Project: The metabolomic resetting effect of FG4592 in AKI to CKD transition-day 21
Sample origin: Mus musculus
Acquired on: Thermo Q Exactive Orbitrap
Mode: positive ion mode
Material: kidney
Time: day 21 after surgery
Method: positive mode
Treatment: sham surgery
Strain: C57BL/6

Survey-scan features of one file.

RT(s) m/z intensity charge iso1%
767 158.1 4.5e5 - -
767 237.2 3.2e5 - -
767 130.1 3.0e5 - -
767 583.3 2.4e5 - -
769 293.2 3.9e6 - -
769 476.4 2.3e6 - -
769 171.1 2.0e6 - -
769 324.2 1.3e6 - -
769 523.4 1.3e6 - -
769 348.2 1.0e6 - -
769 146.1 6.0e5 - -
769 374.3 5.3e5 - -
769 131.1 5.0e5 - -
769 506.3 3.7e5 - -
769 366.2 3.1e5 - -
769 160.1 2.8e5 - -
769 162.1 2.4e5 - -
770 131.5 4.6e6 - -
770 316.3 2.6e6 - -
770 166.1 1.5e6 - -
770 183.0 1.4e6 - -
770 90.1 1.3e6 - -
770 460.3 8.2e5 - -
770 738.5 7.7e5 - -
770 156.0 7.2e5 - -
770 496.3 5.1e5 - -
770 125.1 2.5e5 - -
772 318.3 5.1e6 1 23
772 334.3 2.4e6 - -
772 181.0 2.0e6 - -
772 296.1 1.7e6 - -
772 524.4 1.6e6 - -
772 451.3 1.5e6 - -
772 601.4 1.4e6 - -
772 120.1 8.9e5 - -
772 198.0 7.5e5 - -
772 392.3 6.7e5 - -
772 440.3 6.2e5 - -
772 275.2 4.6e5 - -
772 191.1 4.5e5 - -
772 316.7 3.8e5 - -
772 187.1 3.5e5 - -
772 174.1 3.2e5 - -
772 381.2 2.9e5 - -
772 112.1 2.9e5 - -
772 135.1 2.8e5 - -
772 122.1 2.4e5 - -
773 747.4 2.1e6 1 47
773 526.3 1.7e6 - -
773 333.2 1.2e6 - -
773 199.2 1.1e6 1 17
773 111.1 1.1e6 - -
773 270.3 1.1e6 - -
773 392.3 9.5e5 - -
773 233.2 7.0e5 - -
773 395.4 6.8e5 - -
773 506.4 6.4e5 1 36
773 644.4 6.4e5 1 38
773 886.5 5.6e5 - -
773 430.3 5.0e5 - -
773 315.2 4.4e5 - -
773 194.1 4.3e5 - -
773 991.7 4.2e5 1 48
773 163.1 3.6e5 - -
773 478.3 3.1e5 - -
773 149.1 3.0e5 - -
773 124.1 2.7e5 - -
773 100.5 2.6e5 - -
775 118.1 5.0e6 - -
775 286.3 2.5e6 - -
775 205.1 2.2e6 - -
775 330.3 1.7e6 - -
775 466.2 1.6e6 1 20
775 360.2 1.3e6 - -
775 255.2 9.8e5 - -
775 317.7 9.6e5 - -
775 156.0 8.8e5 - -
775 302.3 8.4e5 - -
775 468.2 7.5e5 - -
775 88.1 6.9e5 - -
775 158.1 5.1e5 - -
775 386.3 5.1e5 - -
775 296.6 4.9e5 - -
775 318.7 3.7e5 - -
775 134.1 2.5e5 - -
775 507.2 2.4e5 - -
776 225.2 4.1e6 - -
776 190.0 3.1e6 - -
776 289.3 1.9e6 - -
776 98.5 1.4e6 - -
776 468.3 1.4e6 - -
776 401.4 1.4e6 - -
776 114.1 1.1e6 - -
776 130.1 7.6e5 - -
776 132.0 6.3e5 - -
776 153.0 4.0e5 - -
776 284.3 3.5e5 - -
776 534.3 3.4e5 - -
776 228.3 3.3e5 - -
776 98.1 3.3e5 - -
776 337.3 2.8e5 - -
776 100.1 2.4e5 - -
778 303.3 5.1e6 - -
778 258.3 3.8e6 1 17
778 166.1 1.6e6 1 21
778 412.3 1.6e6 1 41
778 171.1 1.4e6 1 16
778 731.4 9.8e5 - -
778 360.3 8.4e5 - -
778 131.1 7.2e5 - -
778 306.2 6.1e5 - -
778 121.0 4.8e5 - -
778 139.1 2.8e5 - -
779 116.1 2.5e6 - -
779 340.3 2.4e6 - -
779 90.5 9.2e5 - -
779 128.1 8.9e5 - -
779 262.2 7.4e5 - -
779 141.1 6.1e5 - -
779 112.5 4.5e5 - -
779 555.3 3.9e5 - -
779 106.1 3.0e5 - -
781 341.3 4.4e6 1 24
781 136.1 1.4e6 - -
781 196.0 1.4e6 1 10
781 336.3 1.4e6 - -
781 183.0 8.7e5 - -
781 336.5 8.5e5 - -
781 784.6 7.6e5 - -
781 89.5 7.3e5 - -
781 402.3 6.1e5 - -
781 116.0 4.4e5 - -
782 181.0 2.6e6 1 10
782 102.1 2.2e6 - -
782 137.0 1.8e6 - -
782 393.1 5.3e5 - -
782 146.1 5.1e5 - -
782 525.4 3.9e5 - -
782 153.0 3.7e5 - -
782 121.1 3.7e5 - -
782 169.1 2.5e5 - -
784 312.3 3.0e6 - -
784 183.0 1.6e6 - -
784 294.3 9.2e5 - -
784 570.3 8.9e5 1 39
784 330.3 8.5e5 - -
784 395.4 7.8e5 - -
784 131.1 6.8e5 - -
784 141.1 6.0e5 - -
784 295.2 5.0e5 - -
784 135.1 3.8e5 - -
784 200.0 3.3e5 - -
784 154.1 2.8e5 - -
784 170.2 2.4e5 - -
784 112.1 2.4e5 - -
784 84.2 2.4e5 - -
785 282.3 5.0e6 1 22
785 132.1 2.5e6 - -
785 316.3 1.8e6 - -
785 137.0 1.6e6 - -
785 136.1 1.3e6 - -
785 614.4 6.8e5 - -
785 640.4 5.7e5 1 39
785 344.3 5.2e5 - -
785 779.5 3.7e5 - -
787 295.2 4.7e6 - -
787 156.1 2.6e6 1 9
787 313.2 2.4e6 1 35
787 301.3 2.1e6 - -
787 362.3 1.7e6 - -
787 302.3 1.5e6 - -
787 166.1 1.4e6 1 13
787 336.3 1.4e6 - -
787 90.5 1.2e6 - -
787 110.5 1.0e6 - -
787 784.6 1.0e6 - -
787 128.1 8.7e5 - -
787 123.1 7.5e5 - -
787 277.2 7.2e5 - -
787 182.0 3.6e5 - -
787 398.3 3.4e5 - -
787 167.0 3.2e5 - -
787 147.1 2.5e5 - -
787 130.2 2.4e5 - -
788 324.3 3.8e6 1 22
788 313.2 3.7e6 1 24
788 301.2 3.3e6 - -
788 319.2 2.2e6 1 23
788 526.3 1.7e6 - -
788 120.1 9.3e5 - -
788 314.2 6.5e5 - -
788 228.3 6.4e5 - -
788 193.0 5.5e5 - -
788 306.3 4.8e5 - -
788 126.1 4.7e5 - -
788 416.3 4.2e5 - -
788 185.1 2.9e5 - -
789 546.3 3.1e6 1 30
789 132.1 2.6e6 - -
789 199.2 1.2e6 - -
